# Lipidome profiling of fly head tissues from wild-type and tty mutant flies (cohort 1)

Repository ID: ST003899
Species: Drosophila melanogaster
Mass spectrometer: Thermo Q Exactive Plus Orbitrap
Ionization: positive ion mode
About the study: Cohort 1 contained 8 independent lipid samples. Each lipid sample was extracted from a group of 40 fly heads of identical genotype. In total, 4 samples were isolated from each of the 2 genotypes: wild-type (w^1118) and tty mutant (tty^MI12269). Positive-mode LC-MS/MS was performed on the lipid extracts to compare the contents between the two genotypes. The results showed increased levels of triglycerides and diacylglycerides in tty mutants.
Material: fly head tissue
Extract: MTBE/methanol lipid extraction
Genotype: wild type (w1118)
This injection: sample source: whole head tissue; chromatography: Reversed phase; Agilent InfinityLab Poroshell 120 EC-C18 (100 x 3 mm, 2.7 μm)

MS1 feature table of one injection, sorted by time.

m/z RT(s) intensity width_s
828.574 771 3.4e5 9
528.462 771 2.8e5 12
715.501 771 1.6e5 13
587.540 771 7.8e4 7
763.596 771 7.1e4 4
521.430 771 5.8e4 5
811.954 772 3.4e5 8
741.529 772 2.0e5 9
734.577 772 1.9e5 11
765.536 772 1.8e5 4
506.390 772 1.2e5 10
540.499 772 1.1e5 12
887.553 772 9.2e4 8
428.382 772 1.6e5 10
651.479 772 1.6e5 10
804.541 772 1.4e5 9
868.591 772 1.3e5 11
740.437 772 1.2e5 6
430.425 772 7.0e4 3
400.254 772 5.8e4 8
679.539 773 4.6e5 6
412.415 773 1.6e5 17
570.509 773 1.1e5 10
429.373 773 9.7e4 9
318.191 773 8.5e4 14
471.405 773 6.4e4 7
311.294 773 5.1e4 5
483.404 773 3.5e5 10
812.456 773 3.5e5 8
505.386 773 2.6e5 11
906.606 773 1.6e5 5
758.449 773 1.6e5 11
416.446 773 1.3e5 7
718.916 773 1.1e5 7
838.606 773 9.1e4 7
513.435 773 8.5e4 10
466.397 774 2.8e5 9
675.559 774 1.9e5 11
817.642 774 1.4e5 11
604.509 774 1.2e5 6
529.466 774 1.2e5 8
646.517 774 9.3e4 7
514.483 774 8.0e4 6
767.040 774 7.6e4 5
445.120 774 6.1e4 5
665.522 774 5.8e4 3
802.558 775 2.5e5 8
528.499 775 2.1e5 8
591.535 775 1.4e5 12
462.146 775 2.9e5 10
570.463 775 1.8e5 7
668.618 775 1.4e5 9
486.355 775 1.2e5 5
889.664 775 7.2e4 6
638.609 775 6.6e4 7
444.405 776 3.3e5 11
453.394 776 1.9e5 10
548.476 776 1.8e5 10
792.555 776 1.7e5 12
700.403 776 1.2e5 9
907.610 776 7.2e4 5
769.557 776 3.7e5 11
547.458 776 2.0e5 10
687.559 776 1.8e5 8
444.441 776 1.5e5 10
454.389 776 7.9e4 10
604.519 776 7.8e4 7
412.357 776 7.5e4 6
427.378 777 4.2e5 13
430.462 777 3.8e5 11
775.548 777 1.8e5 16
420.268 777 1.6e5 9
337.346 777 1.3e5 12
772.549 777 1.2e5 7
731.170 777 8.0e4 12
529.502 777 9.5e4 4
548.448 777 8.1e4 5
377.320 778 3.8e5 8
650.475 778 3.8e5 13
339.211 778 1.2e5 7
556.530 778 7.6e4 6
742.520 779 3.0e5 8
704.566 779 2.8e5 9
526.483 779 1.3e5 10
403.233 779 8.5e4 6
679.528 779 4.3e5 9
656.909 779 1.8e5 5
642.506 779 1.5e5 13
775.596 779 1.5e5 10
368.264 779 8.1e4 3
597.488 780 4.6e5 9
711.477 780 4.0e5 11
862.625 780 3.5e5 8
750.451 780 3.3e5 7
681.494 780 3.2e5 8
720.496 780 2.3e5 11
768.045 780 2.0e5 7
906.606 780 1.5e5 4
815.609 780 1.4e5 9
755.037 780 1.1e5 6
699.504 780 1.1e5 7
547.472 780 4.4e5 12
686.557 780 3.4e5 11
627.363 780 2.5e5 3
789.611 780 2.0e5 8
381.373 780 2.0e5 8
825.611 780 2.0e5 7
843.659 780 1.3e5 6
307.248 780 1.2e5 9
757.214 780 1.1e5 11
547.446 780 1.0e5 11
392.264 780 6.8e4 6
493.408 780 6.5e4 5
681.549 781 3.4e5 7
548.467 781 3.0e5 9
839.628 781 2.2e5 11
426.366 781 1.9e5 10
538.520 781 1.5e5 6
601.461 781 1.5e5 6
383.352 781 1.4e5 9
378.323 781 1.3e5 9
603.504 781 1.3e5 7
776.462 781 1.2e5 5
603.523 781 1.0e5 4
755.885 781 8.7e4 9
415.378 781 8.0e4 9
534.452 781 3.8e5 7
579.535 781 3.6e5 11
641.502 781 3.5e5 10
432.405 781 3.4e5 8
434.284 781 1.1e5 12
598.470 781 1.1e5 10
500.465 781 8.9e4 5
594.944 781 8.3e4 4
621.974 781 7.0e4 4
710.416 782 3.9e5 7
839.564 782 2.3e5 11
794.508 782 1.8e5 12
426.430 782 1.4e5 11
356.279 782 9.0e4 12
856.591 782 2.6e5 8
722.513 782 2.3e5 7
553.639 782 1.3e5 9
388.212 782 6.5e4 5
551.504 782 6.4e4 3
727.510 783 3.1e5 10
409.404 783 1.3e5 6
457.462 783 1.1e5 7
554.514 783 4.9e5 9
830.590 783 2.5e5 11
397.368 783 1.9e5 8
857.674 783 1.7e5 10
766.538 783 1.4e5 21
603.515 783 1.2e5 4
589.556 783 1.0e5 3
761.568 783 8.5e4 4
814.606 784 2.3e5 10
754.524 784 8.9e4 9
603.501 784 6.0e4 3
518.493 784 1.8e5 12
533.884 784 1.8e5 18
491.409 784 1.6e5 10
767.543 784 1.5e5 10
803.561 784 1.4e5 15
490.462 784 1.3e5 11
555.518 785 2.5e5 9
597.471 785 1.7e5 3
700.563 785 4.5e5 8
719.575 786 4.4e5 8
432.332 786 1.3e5 4
357.336 786 1.3e5 12
509.421 786 1.1e5 6
308.279 786 9.5e4 4
500.458 786 6.2e4 4
764.543 787 4.2e5 10
883.609 787 1.7e5 4
831.593 787 1.5e5 9
500.371 787 1.0e5 3
820.524 788 1.6e5 8
710.553 788 1.1e5 6
521.496 788 1.0e5 6
591.948 788 8.2e4 3
767.526 788 3.7e5 12
605.551 788 2.7e5 10
397.346 788 2.7e5 10
849.585 788 2.0e5 8
815.563 789 3.4e5 10
834.586 789 3.1e5 8
747.564 789 2.8e5 9
380.339 789 2.4e5 13
573.473 789 2.3e5 12
816.630 789 2.2e5 8
648.912 789 2.1e5 7
840.623 789 2.0e5 5
742.582 789 2.0e5 8
781.055 789 1.8e5 3
752.463 789 1.5e5 6
344.157 789 1.3e5 11
761.514 789 1.2e5 4
884.693 789 1.1e5 4
